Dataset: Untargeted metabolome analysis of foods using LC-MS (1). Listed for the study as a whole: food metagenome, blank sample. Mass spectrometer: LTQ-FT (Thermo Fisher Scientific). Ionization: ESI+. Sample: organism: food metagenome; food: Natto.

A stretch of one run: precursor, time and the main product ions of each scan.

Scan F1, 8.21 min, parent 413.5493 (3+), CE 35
Small: 275.4753 285.4935 365.0984 381.5308 395.3116 408.3446 474.6349 524.7943 533.0020 538.4376 547.9198 557.0356 576.7418 672.4228 | Medium: 284.6622 404.7462 671.4955 | Large: 402.0435 407.6578 483.0812 547.0695 556.0809

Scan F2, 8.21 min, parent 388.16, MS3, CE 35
Small: 133.9489 226.0940 239.0059 258.1102 275.4182 276.3129 295.2565 310.1162 333.3960 342.7519 366.4260 368.4947 372.8623 377.0951 378.8080 | Medium: 284.7006 367.8343 374.2154 | Large: 372.1650 376.3244 378.0433 382.0845

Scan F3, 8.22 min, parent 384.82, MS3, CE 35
Small: 128.9784 147.0728 185.0531 239.1905 240.5574 258.3275 275.1032 275.8794 276.8691 293.1614 294.4543 315.9911 333.7836 342.9727 364.8986 366.5308 370.8922 373.8817 | Medium: 284.7569 341.9971 | Large: 373.0396 378.7152

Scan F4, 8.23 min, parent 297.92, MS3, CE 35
Small: 89.0598 212.5868 285.0191 292.7659 | Medium: 285.9839 | Large: 291.9871

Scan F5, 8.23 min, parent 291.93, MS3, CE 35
Large: 130.2706 286.2103

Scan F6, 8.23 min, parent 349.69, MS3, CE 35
Small: 216.1720 223.3144 249.6203 254.2105 258.3575 264.5349 280.8061 319.2801 320.6807 336.3374 | Medium: 240.1903 267.3744 275.7146 294.8467 313.2322 322.3789 328.6234 332.3140 337.0930 338.1736 | Large: 343.3683 344.0720

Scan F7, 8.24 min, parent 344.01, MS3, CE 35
Small: 103.7943 156.0171 222.1275 254.9994 271.3007 334.4756 | Medium: 240.2231 299.9003 315.0522 317.9839 324.9247 335.5723 | Large: 267.2297 319.2462 338.0557

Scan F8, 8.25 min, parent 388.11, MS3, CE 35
Small: 237.2688 254.3211 255.4439 275.5626 333.3461 342.0115 354.5297 365.2574 366.3881 367.8674 370.6597 373.0844 382.8035 | Medium: 276.2408 284.7946 345.6045 377.1615 378.8255 | Large: 372.0995 376.2433 378.1060 382.0543

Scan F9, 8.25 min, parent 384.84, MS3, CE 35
Small: 227.0122 240.2459 257.1876 258.1492 275.5634 285.3207 310.7446 319.1370 326.8657 333.4478 336.0561 342.3623 357.3766 359.2079 362.9344 363.6854 367.0228 370.8105 373.7853 | Medium: 284.6913 | Large: 372.9095 378.7240

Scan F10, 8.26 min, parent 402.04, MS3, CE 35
Small: 185.0734 222.5096 225.9241 239.2896 240.3180 244.2858 256.9969 264.1666 265.8455 278.6475 316.5891 359.3492 377.4162 383.7952 396.9073 | Medium: 315.8009 324.6764 341.3862 373.0348 390.3791 392.7883 | Large: 396.1593

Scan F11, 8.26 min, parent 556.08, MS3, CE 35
Small: 230.1547 277.1151 414.3724 423.7704 441.5936 453.5891 460.2964 461.0814 474.1969 492.0502 528.3713 531.9236 539.7797 540.8737 | Medium: 331.2129 440.4412 483.5208 523.9711 538.0248 547.9982 | Large: 482.8707 547.1686

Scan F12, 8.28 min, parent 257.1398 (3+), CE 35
Small: 222.5375 241.5948 244.4118 246.7849 248.3215 285.8022 294.9677 321.8480 336.9377 399.3659 | Medium: 225.1869 228.2928 236.3177 239.6501 242.3319 251.0195 312.3931 341.9218 | Large: 245.5400 251.6603 273.2853 321.1967

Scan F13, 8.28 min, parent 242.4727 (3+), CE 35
Small: 146.9902 221.9264 227.2876 234.0020 272.6448 273.2790 281.4627 290.6106 299.2693 345.8111 346.4454 | Medium: 231.0599 354.8896 | Large: 236.6721

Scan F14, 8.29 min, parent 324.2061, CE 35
Small: 212.0670 270.1364 303.9609 307.1168 312.8178 314.1107 315.0326 318.2427 | Large: 268.1989

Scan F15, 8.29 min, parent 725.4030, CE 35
Small: 442.4318 597.2756 653.0067 678.2440 689.6299 690.3931 698.6372 | Medium: 707.5107 | Large: 708.4496

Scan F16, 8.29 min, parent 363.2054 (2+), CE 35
Small: 345.9575 356.3259 357.1448 398.0077 | Medium: 355.3224 | Large: 354.6112

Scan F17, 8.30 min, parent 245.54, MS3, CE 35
Small: 83.8933 129.9731 215.1213 216.5631 218.3415 221.6882 224.3816 225.0165 229.5183 230.4530 235.9669 236.6405 | Medium: 228.0088 233.8952 | Large: 239.6261

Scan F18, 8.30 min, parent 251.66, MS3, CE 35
Small: 101.1506 130.0280 147.0052 152.1003 206.8205 208.1497 217.1440 223.9514 225.0921 227.3943 229.8951 230.6424 232.3280 233.9829 236.9365 242.4907 247.4073 | Medium: 236.0454 241.5490 | Large: 222.6432 239.8489 245.4495

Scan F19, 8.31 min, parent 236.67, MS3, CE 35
Small: 83.8901 100.8469 101.9918 129.2056 130.0345 138.1165 149.0718 156.0377 166.7087 189.1832 210.6393 212.6314 215.4268 216.1709 219.1598 222.9803 | Medium: 147.0061 225.1581 | Large: 221.6399 230.9608

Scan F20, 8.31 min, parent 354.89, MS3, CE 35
Small: 129.8097 147.1660 227.1963 240.0101 272.7803 279.2476 282.0031 283.9364 289.9506 311.2466 314.7084 323.0109 332.5206 337.5528 340.3450 | Medium: 291.0024 346.7933 | Large: 346.0476

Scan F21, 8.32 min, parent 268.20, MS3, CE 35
Small: 184.1823 252.1095 | Large: 212.0754

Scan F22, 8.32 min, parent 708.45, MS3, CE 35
Small: 231.1349 247.2108 249.1205 266.2631 376.3291 407.3911 424.6354 469.4543 518.0273 535.5767 579.6899 580.4721 655.4195 672.7081 673.5927 | Medium: 284.1976 425.3851 543.4979 562.3848 691.6103 | Large: 544.4988 690.4639

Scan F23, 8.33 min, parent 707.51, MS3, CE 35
Small: 231.2957 278.1961 305.3758 325.8554 432.0811 518.4068 673.6031 | Medium: 239.2037 240.2648 284.2331 425.5095 469.3484 561.4877 562.2573 579.5066 672.9816 691.5955 | Large: 424.3720 543.3801 544.4898 689.6912 690.4935

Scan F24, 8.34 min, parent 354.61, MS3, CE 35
Small: 128.9773 129.9193 222.1865 239.1900 240.2500 249.0589 266.2657 272.1583 272.7874 281.4227 290.4595 297.3676 301.7775 323.1773 328.2709 332.2115 336.6664 346.8066 | Medium: 146.9661 284.1130 337.3683 | Large: 345.9568

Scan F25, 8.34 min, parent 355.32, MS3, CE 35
Small: 129.0313 130.0448 222.2455 231.1852 235.0673 240.1215 248.1538 249.0966 266.0909 267.1853 281.8071 285.1497 304.9711 323.1460 323.8675 328.1414 337.6859 346.8362 | Medium: 146.9646 284.1471 337.0779 | Large: 346.0700

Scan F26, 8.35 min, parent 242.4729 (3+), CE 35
Small: 147.0627 221.8732 227.3775 232.9883 272.5533 273.2316 281.5989 282.2772 290.5637 299.5207 346.0599 346.8781 | Medium: 231.1162 354.8583 | Large: 236.6917

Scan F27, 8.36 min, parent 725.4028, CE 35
Small: 442.3123 544.3938 562.4238 597.5839 689.6000 690.6230 | Medium: 707.4919 | Large: 708.4717

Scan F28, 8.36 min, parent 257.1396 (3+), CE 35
Small: 222.5307 235.9455 244.3262 247.4850 248.4422 251.9918 264.8416 268.7221 294.7110 312.8874 337.0957 399.3415 | Medium: 225.0820 228.2280 239.7190 242.1142 312.2133 341.8203 | Large: 245.5334 251.3704 273.2804 321.3752

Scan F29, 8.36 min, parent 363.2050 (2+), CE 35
Small: 345.5566 346.4659 351.0271 356.5335 | Medium: 355.3116 | Large: 354.6107

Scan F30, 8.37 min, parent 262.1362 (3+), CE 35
Small: 250.3512 253.4631 319.6744 | Large: 256.2003

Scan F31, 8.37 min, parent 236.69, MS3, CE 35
Small: 83.8130 100.9736 102.0592 110.0615 130.0528 147.9645 156.1447 175.3728 182.6994 189.2036 212.7591 215.6770 217.6248 223.1982 225.5707 226.4874 231.5568 | Medium: 146.9979 224.7470 | Large: 221.6774 230.9011

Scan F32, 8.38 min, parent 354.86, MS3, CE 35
Small: 129.1481 155.9829 198.9527 221.9572 240.1572 249.2834 272.6569 281.8256 285.4581 290.7229 311.3455 319.4946 323.6275 324.3076 327.9838 332.2714 332.9441 346.8273 | Medium: 147.0485 284.3252 337.3924 | Large: 346.1220

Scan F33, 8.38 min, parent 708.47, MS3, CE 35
Small: 231.2304 240.2221 247.6894 248.2919 249.2870 266.1996 284.2650 305.3022 389.4647 400.1498 412.4575 451.3961 518.5091 580.4964 625.9383 672.4753 673.4095 | Medium: 425.3805 562.4422 690.4413 691.4449 | Large: 544.3571

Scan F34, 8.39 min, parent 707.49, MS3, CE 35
Small: 228.5350 239.0932 249.0772 313.0754 425.3373 451.9457 526.5482 672.5605 | Medium: 231.1953 284.2714 305.2207 417.3904 424.4704 469.4720 561.4020 562.3741 579.7114 689.6137 691.4579 | Large: 543.4648 544.5361 690.5101

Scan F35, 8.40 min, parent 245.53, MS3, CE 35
Small: 147.1817 202.7566 218.2933 224.3270 226.5517 227.9852 235.7960 236.5873 | Medium: 230.6145 233.9058 | Large: 239.5878

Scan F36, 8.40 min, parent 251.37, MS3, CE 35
Small: 129.1688 156.1283 170.3210 175.8186 182.2405 207.3604 224.9363 238.8515 242.3294 | Medium: 202.5126 229.9703 236.4229 243.0245 244.6658 | Large: 222.5497 239.8196 245.6359

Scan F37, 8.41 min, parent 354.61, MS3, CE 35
Small: 129.0281 129.8711 222.1651 231.3848 249.1192 260.3226 266.1487 281.2431 281.9241 290.1885 323.3521 332.2877 337.9451 | Medium: 146.9231 239.0880 240.2119 272.0759 284.2574 327.7087 337.0303 | Large: 345.6658 346.3522

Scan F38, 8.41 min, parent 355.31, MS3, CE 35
Small: 129.9608 186.1352 222.1761 223.0976 235.3728 240.1605 272.6779 281.3531 290.8135 295.3089 311.2579 314.3238 323.2897 323.9832 328.1324 332.2705 337.7327 346.9311 | Medium: 147.0504 284.2082 337.1003 | Large: 346.1243

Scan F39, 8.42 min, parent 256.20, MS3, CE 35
Small: 83.9354 129.1307 130.1583 147.0143 176.0323 194.8622 199.7488 213.0901 225.8840 229.4479 231.6633 238.2707 242.0156 245.2713 246.2224 250.9966 | Medium: 230.9864 235.3583 241.0400 244.4030 | Large: 239.7354 250.3504

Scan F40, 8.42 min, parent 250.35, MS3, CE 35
Medium: 199.5702 201.6569 215.4393 222.0764 239.8070 | Large: 213.1816 230.8069 244.3805

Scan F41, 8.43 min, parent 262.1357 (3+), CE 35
Large: 256.2112

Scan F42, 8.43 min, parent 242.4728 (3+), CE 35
Small: 147.0378 227.3973 272.6030 273.3768 281.6758 290.5295 291.2341 299.3618 346.0733 | Medium: 231.1104 354.8936 | Large: 236.7009

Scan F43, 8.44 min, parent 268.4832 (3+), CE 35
Small: 250.5794 256.9407 259.0459 259.8065 352.0089 | Large: 262.5578

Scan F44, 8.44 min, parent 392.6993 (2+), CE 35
Small: 328.2958 375.4207 380.2765 386.1467 398.3031 638.3783 | Medium: 374.8071 | Large: 383.8352

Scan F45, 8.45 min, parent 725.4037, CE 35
Small: 442.5037 597.5464 690.3456 | Medium: 707.4467 | Large: 708.4705

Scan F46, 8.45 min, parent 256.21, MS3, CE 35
Small: 84.0240 129.0089 130.0398 147.0686 170.4779 175.5450 195.0172 198.3518 213.1483 231.8894 237.5884 238.2320 245.1511 249.3006 | Medium: 199.6617 230.9835 235.3456 241.0538 244.5123 246.2546 | Large: 239.7315 250.3112

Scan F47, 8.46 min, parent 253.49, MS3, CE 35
Small: 84.6858 113.2067 155.9978 165.9560 176.1234 208.2184 231.3817 240.8950 | Medium: 244.7053 | Large: 239.6595

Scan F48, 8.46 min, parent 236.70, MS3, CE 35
Small: 83.9704 101.0005 101.9637 129.1242 130.0885 155.9432 174.9647 187.9005 189.0451 204.4778 213.2595 217.1233 223.0500 225.5850 226.8471 231.6591 | Medium: 147.0246 224.7890 | Large: 221.6728 230.9312

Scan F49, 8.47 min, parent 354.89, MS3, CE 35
Small: 130.0875 222.4120 240.0393 249.2840 272.5780 282.0744 290.2367 297.2049 299.1857 300.7707 311.3215 320.3695 323.3740 324.0089 325.3427 328.2800 | Medium: 146.9970 284.1738 332.9936 337.3304 346.8647 | Large: 346.1365

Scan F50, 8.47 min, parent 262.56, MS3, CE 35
Small: 83.9511 129.0121 184.6880 186.9219 190.0746 195.1128 198.6489 204.3635 216.6187 218.3970 222.2865 227.1351 231.5316 236.2570 240.1113 241.5216 247.4661 248.6238 251.7614 | Medium: 250.8165 | Large: 243.4851 256.8276

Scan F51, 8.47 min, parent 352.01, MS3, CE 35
Small: 157.8432 261.4993 | Medium: 239.6268 240.9420 253.8192 265.6396 266.2953 276.8277 307.8589 311.4040 322.9302 340.0581 343.4326 | Large: 346.2533

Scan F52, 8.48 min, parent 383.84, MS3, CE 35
Small: 128.9840 254.6511 261.1593 319.7750 351.1806 362.2638 369.2210 | Large: 374.8648

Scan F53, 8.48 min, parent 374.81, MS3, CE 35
Small: 185.8804 195.0056 196.2411 214.2024 225.0958 243.2245 249.0876 280.0315 290.7646 335.3274 343.9363 353.3507 356.8353 359.4227 369.1893 | Medium: 231.1386 254.7197 261.2936 345.4389 | Large: 129.0555 365.7212 366.3536

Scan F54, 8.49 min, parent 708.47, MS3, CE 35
Small: 230.8949 248.9546 267.1206 305.9975 341.1995 424.8432 434.5851 451.3275 518.5332 548.1170 558.3019 672.4313 673.5275 689.9316 | Medium: 284.2097 425.5095 469.2939 580.3956 | Large: 544.4422 562.4594 690.6671 691.4738

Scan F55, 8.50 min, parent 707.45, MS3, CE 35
Small: 247.3959 248.0119 284.2383 312.9383 323.1811 380.3525 393.2990 412.3057 433.5599 602.8257 | Medium: 239.3267 425.3987 469.6108 561.3857 562.6680 655.5876 689.4919 691.4651 | Large: 424.3243 543.4190 544.4247 690.5269

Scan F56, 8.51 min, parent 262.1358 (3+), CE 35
Small: 253.6508 | Large: 256.2083

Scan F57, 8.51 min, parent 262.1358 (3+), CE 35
Small: 256.9218 | Large: 256.2615

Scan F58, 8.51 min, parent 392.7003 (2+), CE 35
Small: 328.3321 375.4046 386.0883 638.4033 656.4626 | Medium: 374.7898 | Large: 383.8691

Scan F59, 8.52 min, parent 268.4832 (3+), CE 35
Small: 257.0639 352.0593 | Large: 262.5504

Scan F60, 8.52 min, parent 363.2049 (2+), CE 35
Small: 345.9640 350.9597 351.9565 355.3723 357.0725 429.6981 469.3041 | Large: 354.6037

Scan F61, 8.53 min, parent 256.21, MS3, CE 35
Small: 83.9310 110.0310 130.0354 147.0389 156.0218 170.5473 176.3542 195.1348 198.2575 199.6219 204.1797 213.0248 225.9306 237.3715 245.9464 | Medium: 129.0243 231.0127 235.3166 241.0744 244.7031 | Large: 239.7092 250.3915

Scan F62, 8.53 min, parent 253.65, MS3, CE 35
Small: 110.0006 138.0717 199.7936 237.1686 240.9965 | Medium: 84.1279 129.0106 231.1118 240.3594 242.1073 | Large: 239.7527 244.8030 246.1632

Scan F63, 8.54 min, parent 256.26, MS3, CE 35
Small: 83.9737 130.0517 146.9720 170.6629 176.1642 194.9338 198.2684 199.5845 204.0553 213.0415 231.8594 237.5106 238.5942 245.3292 246.4504 | Medium: 129.0751 231.0825 235.4009 241.0383 244.5381 | Large: 239.7735 250.4776
